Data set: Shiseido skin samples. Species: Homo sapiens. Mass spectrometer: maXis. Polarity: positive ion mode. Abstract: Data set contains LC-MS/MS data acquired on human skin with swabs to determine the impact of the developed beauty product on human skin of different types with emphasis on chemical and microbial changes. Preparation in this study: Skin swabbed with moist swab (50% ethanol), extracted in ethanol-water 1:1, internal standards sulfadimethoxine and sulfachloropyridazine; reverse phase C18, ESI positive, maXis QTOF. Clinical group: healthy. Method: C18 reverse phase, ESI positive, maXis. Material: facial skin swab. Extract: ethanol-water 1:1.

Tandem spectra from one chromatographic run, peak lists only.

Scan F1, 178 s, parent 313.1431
133.090; 45 / 149.064; 48 / 161.070; 68 / 165.037; 49 / 183.073; 46 / 189.032; 40 / 205.091; 86 / 211.079; 99 / 232.128; 41 / 235.079; 41 / 240.123; 58 / 251.082; 41 / 271.123; 48 / 276.914; 87 / 277.126; 78 / 278.122; 69 / 290.086; 40 / 293.142; 100

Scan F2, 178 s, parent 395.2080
109.028; 25 / 115.038; 13 / 129.054; 23 / 133.085; 20 / 153.055; 14 / 173.079; 100 / 175.095; 15 / 177.112; 12 / 191.073; 18 / 197.082; 17 / 217.105; 67 / 261.130; 62 / 303.133; 19 / 305.155; 34 / 347.167; 26 / 349.183; 32 / 391.196; 35 / 395.209; 20

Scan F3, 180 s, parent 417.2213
89.058; 62 / 109.026; 23 / 133.084; 29 / 153.054; 55 / 173.079; 35 / 177.110; 24 / 197.083; 25 / 217.106; 77 / 239.145; 23 / 261.135; 100 / 283.178; 33 / 285.129; 24 / 286.140; 30 / 305.158; 78 / 329.165; 31 / 347.174; 33 / 349.191; 41 / 415.183; 28

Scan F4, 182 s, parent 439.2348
89.060; 56 / 109.028; 25 / 133.084; 46 / 153.053; 25 / 173.076; 91 / 175.098; 32 / 195.120; 27 / 217.107; 93 / 239.147; 30 / 241.106; 26 / 261.129; 100 / 305.157; 71 / 317.162; 26 / 349.183; 91 / 391.197; 26 / 393.208; 43 / 435.227; 66 / 437.238; 47

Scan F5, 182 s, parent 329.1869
89.060; 85 / 91.067; 43 / 98.982; 70 / 124.082; 39 / 133.084; 100 / 160.990; 66 / 173.078; 53 / 177.001; 36 / 179.070; 33 / 207.100; 42 / 222.989; 32 / 237.089; 38 / 240.158; 45 / 276.903; 34 / 277.098; 75 / 283.124; 36 / 297.098; 42 / 327.181; 46

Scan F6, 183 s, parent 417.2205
129.055; 28 / 133.087; 31 / 173.076; 51 / 192.039; 36 / 193.093; 31 / 217.105; 100 / 241.103; 70 / 261.127; 70 / 305.158; 40 / 330.109; 38 / 347.005; 30 / 349.180; 69 / 383.152; 30 / 391.157; 31 / 391.196; 31 / 401.156; 37 / 401.199; 32 / 413.170; 34

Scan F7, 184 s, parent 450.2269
89.060; 3 / 133.085; 4 / 195.121; 9 / 197.085; 3 / 217.106; 8 / 239.148; 7 / 241.105; 3 / 261.132; 7 / 283.176; 9 / 305.160; 5 / 347.165; 4 / 349.182; 5 / 393.201; 5 / 423.223; 6 / 435.223; 6 / 447.718; 8 / 448.225; 3 / 450.226; 100

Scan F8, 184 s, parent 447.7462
89.062; 43 / 133.086; 26 / 173.080; 75 / 195.125; 49 / 197.079; 28 / 207.056; 24 / 217.103; 100 / 233.071; 51 / 241.107; 26 / 261.131; 66 / 285.134; 31 / 305.159; 60 / 329.163; 31 / 347.168; 39 / 349.180; 52 / 391.199; 36 / 423.220; 38 / 435.220; 77

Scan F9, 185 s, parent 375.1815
151.075; 15 / 161.062; 17 / 167.068; 37 / 167.102; 11 / 172.089; 12 / 177.092; 100 / 178.091; 16 / 193.087; 73 / 195.098; 23 / 197.090; 13 / 221.115; 48 / 222.120; 12 / 231.056; 10 / 265.087; 16 / 345.137; 10 / 356.101; 14 / 373.172; 11 / 373.223; 21

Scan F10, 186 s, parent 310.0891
103.041; 26 / 151.079; 25 / 161.135; 23 / 165.021; 21 / 170.995; 28 / 174.974; 33 / 189.003; 23 / 202.080; 20 / 230.935; 36 / 235.075; 24 / 238.028; 25 / 245.098; 41 / 263.104; 59 / 264.115; 29 / 275.116; 23 / 291.104; 100 / 293.175; 33 / 310.088; 32

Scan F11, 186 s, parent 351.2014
89.059; 54 / 133.088; 61 / 147.120; 52 / 148.055; 67 / 172.110; 41 / 173.073; 39 / 190.062; 42 / 191.075; 73 / 193.036; 30 / 195.123; 53 / 309.963; 36 / 310.086; 100 / 329.681; 41 / 333.167; 33 / 333.268; 37 / 335.102; 35 / 349.101; 38 / 349.150; 83

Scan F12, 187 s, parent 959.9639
241.107; 19 / 303.153; 22 / 432.971; 28 / 434.936; 24 / 449.256; 22 / 465.283; 26 / 479.256; 25 / 563.071; 23 / 565.957; 24 / 597.293; 27 / 617.937; 22 / 687.458; 32 / 720.202; 22 / 840.472; 23 / 885.813; 20 / 949.985; 34 / 957.994; 57 / 959.978; 100

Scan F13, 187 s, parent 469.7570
109.031; 28 / 133.084; 25 / 153.053; 34 / 195.123; 45 / 217.104; 87 / 239.147; 35 / 261.132; 100 / 277.094; 27 / 295.146; 32 / 305.154; 41 / 347.171; 21 / 349.182; 27 / 391.195; 29 / 393.212; 26 / 435.218; 43 / 436.230; 23 / 437.240; 27 / 445.232; 30

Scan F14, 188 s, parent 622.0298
171.068; 9 / 188.962; 6 / 231.051; 6 / 245.930; 12 / 267.938; 7 / 268.112; 6 / 279.160; 6 / 290.920; 6 / 413.182; 6 / 413.989; 6 / 432.434; 8 / 479.244; 7 / 501.848; 6 / 552.754; 7 / 602.007; 6 / 619.821; 7 / 620.295; 8 / 622.030; 100

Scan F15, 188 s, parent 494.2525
173.077; 9 / 217.107; 14 / 251.083; 6 / 261.133; 6 / 305.158; 10 / 306.163; 5 / 307.109; 4 / 349.184; 11 / 392.457; 4 / 393.206; 9 / 394.206; 5 / 415.164; 4 / 437.235; 5 / 467.248; 9 / 479.247; 5 / 491.240; 20 / 491.748; 19 / 494.251; 100

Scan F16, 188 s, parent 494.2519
89.059; 12 / 109.029; 15 / 129.068; 15 / 133.084; 17 / 163.025; 12 / 215.095; 15 / 217.104; 25 / 241.109; 13 / 261.134; 23 / 285.130; 14 / 305.159; 16 / 349.179; 29 / 391.190; 13 / 393.215; 16 / 475.215; 12 / 491.243; 27 / 491.743; 50 / 494.251; 100

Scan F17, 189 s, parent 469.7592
89.058; 62 / 109.028; 35 / 153.054; 44 / 177.113; 57 / 195.124; 89 / 217.104; 100 / 239.153; 49 / 241.111; 26 / 283.175; 48 / 283.211; 30 / 305.160; 64 / 349.179; 61 / 349.211; 30 / 393.207; 76 / 437.237; 59 / 446.756; 28 / 458.187; 30 / 461.236; 36

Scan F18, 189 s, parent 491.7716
133.078; 38 / 151.039; 45 / 153.053; 42 / 182.032; 38 / 197.075; 45 / 217.103; 52 / 241.108; 40 / 261.137; 70 / 265.066; 41 / 276.106; 49 / 277.108; 75 / 305.160; 47 / 318.168; 51 / 327.204; 44 / 329.149; 47 / 349.187; 100 / 393.213; 64 / 467.759; 43

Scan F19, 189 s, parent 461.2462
89.055; 44 / 107.084; 32 / 167.064; 32 / 207.094; 44 / 232.069; 29 / 234.086; 43 / 241.108; 33 / 261.129; 100 / 273.145; 36 / 305.152; 34 / 305.174; 29 / 328.687; 32 / 338.312; 28 / 349.187; 60 / 388.903; 30 / 413.177; 35 / 420.018; 28 / 459.261; 31

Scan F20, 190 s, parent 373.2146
87.044; 44 / 89.061; 79 / 115.074; 56 / 134.087; 46 / 135.088; 40 / 142.126; 63 / 177.117; 45 / 178.079; 49 / 211.163; 52 / 221.143; 46 / 252.069; 62 / 253.088; 47 / 254.139; 40 / 283.175; 69 / 318.118; 55 / 327.201; 72 / 340.721; 56 / 373.214; 100

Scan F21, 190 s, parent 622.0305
181.051; 7 / 191.064; 7 / 227.959; 7 / 254.931; 8 / 271.070; 9 / 285.960; 7 / 347.164; 8 / 351.972; 8 / 393.965; 11 / 421.333; 7 / 459.080; 7 / 468.201; 9 / 475.990; 9 / 490.959; 7 / 540.003; 9 / 558.019; 8 / 619.792; 10 / 622.031; 100

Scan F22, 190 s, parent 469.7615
109.027; 81 / 133.085; 100 / 151.098; 57 / 187.153; 49 / 195.119; 86 / 198.115; 52 / 277.093; 50 / 296.045; 72 / 317.023; 50 / 328.028; 59 / 342.677; 57 / 345.819; 67 / 365.387; 54 / 431.186; 58 / 435.213; 78 / 437.235; 84 / 445.228; 92 / 467.256; 71

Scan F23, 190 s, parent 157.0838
95.054; 19 / 101.970; 14 / 102.971; 19 / 157.083; 100

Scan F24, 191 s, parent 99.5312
87.001; 93 / 88.023; 89 / 97.007; 100 / 97.030; 88

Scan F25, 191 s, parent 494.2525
109.033; 6 / 151.096; 7 / 167.040; 6 / 173.080; 8 / 283.177; 11 / 306.165; 7 / 327.197; 12 / 361.192; 6 / 371.694; 6 / 393.202; 6 / 412.834; 7 / 417.210; 6 / 435.222; 7 / 437.230; 10 / 491.245; 10 / 491.745; 29 / 492.245; 17 / 494.251; 100

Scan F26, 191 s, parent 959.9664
123.046; 24 / 155.031; 31 / 315.783; 21 / 341.189; 25 / 360.021; 22 / 443.488; 22 / 567.022; 29 / 577.917; 28 / 606.087; 21 / 610.557; 20 / 637.840; 22 / 665.286; 22 / 710.668; 25 / 740.253; 23 / 752.824; 26 / 934.482; 24 / 957.967; 30 / 959.969; 100

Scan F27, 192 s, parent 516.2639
89.063; 28 / 133.100; 24 / 243.098; 27 / 283.175; 23 / 305.162; 24 / 316.984; 27 / 327.204; 25 / 329.144; 29 / 330.968; 36 / 349.184; 32 / 393.214; 32 / 401.133; 27 / 434.201; 25 / 440.991; 21 / 487.155; 21 / 504.672; 25 / 507.502; 27 / 516.259; 100

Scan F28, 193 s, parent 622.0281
319.107; 11 / 328.100; 11 / 393.974; 17 / 394.193; 10 / 413.970; 15 / 465.141; 12 / 477.994; 18 / 480.729; 12 / 482.236; 9 / 504.123; 10 / 508.445; 10 / 510.610; 10 / 540.005; 19 / 597.208; 11 / 600.315; 12 / 619.308; 10 / 619.627; 10 / 622.028; 100

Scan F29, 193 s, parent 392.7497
89.060; 64 / 91.089; 48 / 98.975; 50 / 102.068; 43 / 137.061; 71 / 163.070; 43 / 167.076; 38 / 168.041; 46 / 177.061; 54 / 177.110; 100 / 218.110; 39 / 222.121; 43 / 255.021; 42 / 312.139; 40 / 330.910; 51 / 336.198; 46 / 351.121; 76 / 358.094; 50

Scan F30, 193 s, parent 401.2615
89.059; 100 / 133.088; 68 / 135.001; 41 / 167.073; 47 / 179.066; 44 / 203.079; 49 / 221.137; 57 / 254.045; 55 / 284.054; 38 / 294.182; 45 / 300.958; 46 / 321.124; 51 / 325.063; 48 / 356.852; 43 / 374.985; 38 / 383.145; 66 / 384.261; 54 / 391.722; 48

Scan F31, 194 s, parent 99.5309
79.302; 34 / 81.522; 100 / 90.528; 97 / 99.534; 87

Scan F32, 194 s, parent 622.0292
141.087; 7 / 244.928; 9 / 245.942; 10 / 247.936; 7 / 249.092; 7 / 249.114; 7 / 249.920; 7 / 290.927; 7 / 293.957; 8 / 317.373; 6 / 393.977; 11 / 455.984; 8 / 477.990; 9 / 538.081; 6 / 540.008; 8 / 602.028; 9 / 611.803; 6 / 622.029; 100

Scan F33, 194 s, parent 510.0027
105.070; 9 / 207.065; 10 / 247.931; 13 / 261.130; 11 / 331.111; 9 / 401.960; 9 / 413.992; 11 / 421.798; 9 / 471.166; 9 / 482.484; 9 / 486.257; 9 / 498.494; 21 / 499.001; 12 / 503.325; 9 / 503.417; 9 / 507.283; 25 / 507.495; 100 / 508.013; 16

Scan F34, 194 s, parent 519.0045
165.055; 20 / 177.115; 19 / 263.032; 22 / 267.110; 18 / 273.848; 20 / 434.867; 19 / 435.137; 22 / 452.488; 23 / 463.948; 21 / 472.141; 25 / 481.003; 31 / 498.482; 56 / 501.290; 19 / 507.250; 20 / 507.496; 100 / 508.003; 23 / 516.268; 80 / 516.772; 60

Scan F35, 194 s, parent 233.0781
95.087; 47 / 213.919; 100 / 215.923; 33 / 217.936; 85

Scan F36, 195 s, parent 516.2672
205.075; 15 / 208.003; 14 / 223.091; 16 / 233.061; 18 / 233.113; 18 / 257.111; 19 / 261.135; 15 / 327.201; 18 / 409.756; 14 / 415.682; 13 / 451.523; 19 / 457.139; 16 / 461.306; 16 / 479.269; 14 / 490.000; 13 / 507.503; 38 / 514.251; 20 / 516.270; 100

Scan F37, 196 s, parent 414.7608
89.059; 46 / 133.088; 92 / 173.068; 16 / 188.103; 15 / 199.129; 31 / 210.117; 15 / 221.141; 32 / 233.077; 100 / 234.079; 13 / 249.106; 12 / 265.154; 14 / 281.138; 12 / 283.022; 20 / 283.170; 24 / 283.210; 12 / 309.190; 12 / 384.223; 14 / 397.073; 14

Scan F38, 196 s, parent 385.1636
85.099; 17 / 148.973; 11 / 155.104; 15 / 173.080; 16 / 181.050; 28 / 189.047; 16 / 195.083; 17 / 197.083; 13 / 277.011; 14 / 287.066; 20 / 297.345; 22 / 308.969; 11 / 321.078; 12 / 365.018; 13 / 371.835; 14 / 383.196; 18 / 383.286; 13 / 385.161; 100

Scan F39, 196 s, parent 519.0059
137.058; 18 / 233.079; 52 / 245.044; 16 / 258.074; 24 / 266.078; 20 / 267.053; 18 / 338.046; 20 / 395.176; 18 / 395.473; 29 / 468.013; 22 / 489.488; 30 / 498.495; 60 / 502.178; 16 / 507.493; 100 / 507.995; 39 / 509.033; 20 / 516.263; 16 / 516.309; 22

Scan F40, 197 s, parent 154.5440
105.033; 100 / 113.980; 17 / 135.956; 13 / 145.041; 16 / 146.016; 20

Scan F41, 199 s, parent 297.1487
105.068; 11 / 107.050; 29 / 131.046; 10 / 151.041; 46 / 171.081; 12 / 177.094; 17 / 199.070; 9 / 211.077; 27 / 212.077; 8 / 223.077; 10 / 225.091; 19 / 237.089; 30 / 238.100; 21 / 240.111; 7 / 255.099; 9 / 279.137; 100 / 280.144; 21 / 286.069; 18

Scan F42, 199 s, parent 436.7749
89.063; 87 / 133.087; 100 / 167.072; 35 / 177.113; 52 / 181.049; 44 / 182.056; 29 / 183.064; 33 / 188.102; 94 / 221.137; 26 / 239.148; 50 / 245.981; 28 / 249.109; 48 / 253.926; 27 / 283.174; 34 / 290.987; 24 / 336.878; 25 / 390.994; 30 / 415.208; 26

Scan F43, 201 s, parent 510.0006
218.999; 16 / 246.918; 14 / 251.032; 17 / 278.076; 19 / 334.822; 16 / 358.961; 14 / 453.949; 14 / 471.846; 15 / 477.525; 13 / 489.221; 13 / 498.496; 23 / 498.573; 15 / 498.984; 15 / 499.052; 16 / 507.491; 100 / 508.004; 14 / 508.345; 20 / 509.997; 15

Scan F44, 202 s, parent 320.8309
179.090; 63 / 189.041; 64 / 195.127; 52 / 197.041; 53 / 207.053; 62 / 215.924; 51 / 219.053; 52 / 229.041; 65 / 232.926; 88 / 233.075; 52 / 245.068; 52 / 249.065; 79 / 277.102; 100 / 281.087; 60 / 294.101; 65 / 303.288; 91 / 319.121; 50 / 319.144; 50

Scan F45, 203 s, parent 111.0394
88.595; 10 / 89.756; 4 / 91.024; 28 / 98.511; 35 / 99.532; 100 / 109.037; 53

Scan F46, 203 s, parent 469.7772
118.085; 42 / 133.085; 46 / 175.096; 42 / 177.108; 100 / 215.141; 37 / 232.124; 50 / 234.997; 50 / 239.191; 37 / 273.108; 45 / 347.126; 35 / 411.131; 53 / 414.760; 43 / 427.162; 35 / 429.149; 36 / 461.268; 58 / 462.267; 39 / 467.229; 55 / 467.261; 73

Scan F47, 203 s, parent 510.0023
133.087; 18 / 145.015; 13 / 181.044; 13 / 208.083; 17 / 257.100; 14 / 339.980; 15 / 362.921; 12 / 386.896; 14 / 395.471; 14 / 404.487; 18 / 424.481; 23 / 447.139; 13 / 480.490; 13 / 498.501; 28 / 499.020; 13 / 507.169; 17 / 507.494; 100 / 508.005; 28

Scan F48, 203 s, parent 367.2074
97.067; 18 / 117.091; 11 / 136.088; 9 / 165.059; 13 / 178.068; 10 / 195.053; 12 / 211.085; 17 / 251.125; 72 / 263.163; 14 / 277.179; 14 / 291.154; 10 / 309.170; 18 / 321.116; 15 / 323.772; 18 / 331.952; 11 / 337.167; 12 / 365.193; 46 / 367.209; 100

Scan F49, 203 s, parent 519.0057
129.056; 24 / 283.097; 25 / 295.965; 25 / 298.909; 23 / 302.080; 24 / 349.982; 28 / 354.029; 35 / 356.079; 22 / 359.084; 24 / 365.103; 32 / 435.231; 23 / 442.480; 26 / 450.541; 30 / 485.666; 32 / 498.493; 47 / 498.990; 22 / 507.505; 100 / 516.516; 32

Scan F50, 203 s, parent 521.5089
149.027; 21 / 152.058; 28 / 190.052; 27 / 241.102; 34 / 256.852; 33 / 318.870; 28 / 327.093; 20 / 352.855; 20 / 383.793; 30 / 386.477; 23 / 395.474; 21 / 447.839; 26 / 454.948; 22 / 456.055; 30 / 480.480; 26 / 498.494; 77 / 507.494; 100 / 516.517; 29

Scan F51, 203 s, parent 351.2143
107.091; 8 / 133.086; 7 / 140.071; 10 / 196.108; 8 / 206.068; 9 / 230.928; 8 / 236.898; 9 / 239.184; 9 / 245.141; 7 / 267.102; 7 / 300.902; 7 / 301.059; 7 / 331.212; 8 / 333.020; 8 / 333.196; 11 / 335.237; 11 / 349.193; 19 / 351.214; 100

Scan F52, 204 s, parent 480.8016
89.059; 43 / 102.065; 13 / 131.068; 9 / 133.086; 100 / 134.089; 23 / 175.098; 14 / 177.114; 40 / 188.102; 9 / 221.138; 23 / 232.128; 19 / 234.936; 9 / 243.150; 10 / 283.176; 16 / 365.197; 10 / 375.864; 9 / 432.067; 11 / 465.127; 9 / 480.806; 13

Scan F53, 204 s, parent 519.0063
95.011; 24 / 193.162; 14 / 211.166; 24 / 221.146; 17 / 229.924; 17 / 281.116; 16 / 333.056; 16 / 371.084; 14 / 422.488; 17 / 426.130; 18 / 440.126; 18 / 473.990; 17 / 491.262; 27 / 498.488; 41 / 507.496; 100 / 510.004; 14 / 516.196; 14 / 517.229; 15

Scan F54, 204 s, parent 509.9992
119.108; 14 / 177.983; 15 / 195.066; 22 / 261.109; 13 / 284.079; 13 / 328.938; 15 / 335.976; 18 / 339.977; 14 / 358.906; 15 / 424.890; 13 / 480.493; 13 / 481.300; 18 / 498.491; 47 / 498.658; 25 / 507.181; 18 / 507.223; 19 / 507.494; 100 / 507.992; 40

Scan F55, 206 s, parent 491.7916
89.060; 86 / 131.075; 21 / 133.085; 100 / 159.116; 11 / 177.113; 42 / 178.116; 20 / 193.109; 12 / 199.123; 14 / 199.192; 11 / 219.125; 11 / 221.140; 23 / 239.153; 19 / 265.180; 13 / 277.235; 14 / 333.068; 12 / 404.849; 14 / 444.985; 16 / 491.789; 13

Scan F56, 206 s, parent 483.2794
89.060; 100 / 114.075; 30 / 121.065; 29 / 133.087; 48 / 139.075; 72 / 185.078; 99 / 194.151; 28 / 221.141; 32 / 221.985; 42 / 232.129; 36 / 296.089; 29 / 320.182; 27 / 353.221; 28 / 358.884; 27 / 399.080; 26 / 437.254; 32 / 445.436; 26 / 464.863; 27

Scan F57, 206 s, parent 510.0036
89.057; 19 / 89.075; 15 / 133.087; 88 / 144.076; 30 / 177.119; 27 / 221.136; 19 / 277.095; 20 / 287.142; 16 / 321.927; 17 / 453.935; 14 / 480.500; 13 / 487.171; 15 / 494.302; 14 / 498.494; 36 / 502.816; 36 / 503.303; 30 / 505.298; 32 / 507.491; 100

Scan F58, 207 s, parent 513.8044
89.058; 40 / 133.088; 65 / 133.136; 15 / 134.093; 29 / 177.112; 100 / 188.101; 16 / 211.163; 15 / 221.142; 15 / 232.127; 15 / 254.142; 25 / 277.088; 15 / 283.175; 20 / 298.170; 24 / 371.215; 15 / 452.765; 17 / 494.800; 21 / 505.289; 46 / 505.793; 51

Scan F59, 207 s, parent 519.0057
89.056; 8 / 133.087; 8 / 193.154; 7 / 211.168; 12 / 212.174; 6 / 341.141; 7 / 359.154; 7 / 424.094; 7 / 444.168; 6 / 499.024; 6 / 507.493; 35 / 508.001; 7 / 512.323; 8 / 513.453; 6 / 513.773; 6 / 516.284; 100 / 516.789; 62 / 517.291; 23

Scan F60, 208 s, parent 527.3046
89.059; 51 / 131.070; 6 / 133.086; 100 / 134.088; 6 / 166.092; 10 / 175.098; 7 / 177.112; 67 / 178.117; 9 / 188.103; 12 / 210.117; 13 / 221.136; 27 / 232.134; 10 / 239.146; 6 / 243.149; 9 / 254.144; 10 / 283.177; 7 / 525.327; 7 / 527.310; 16
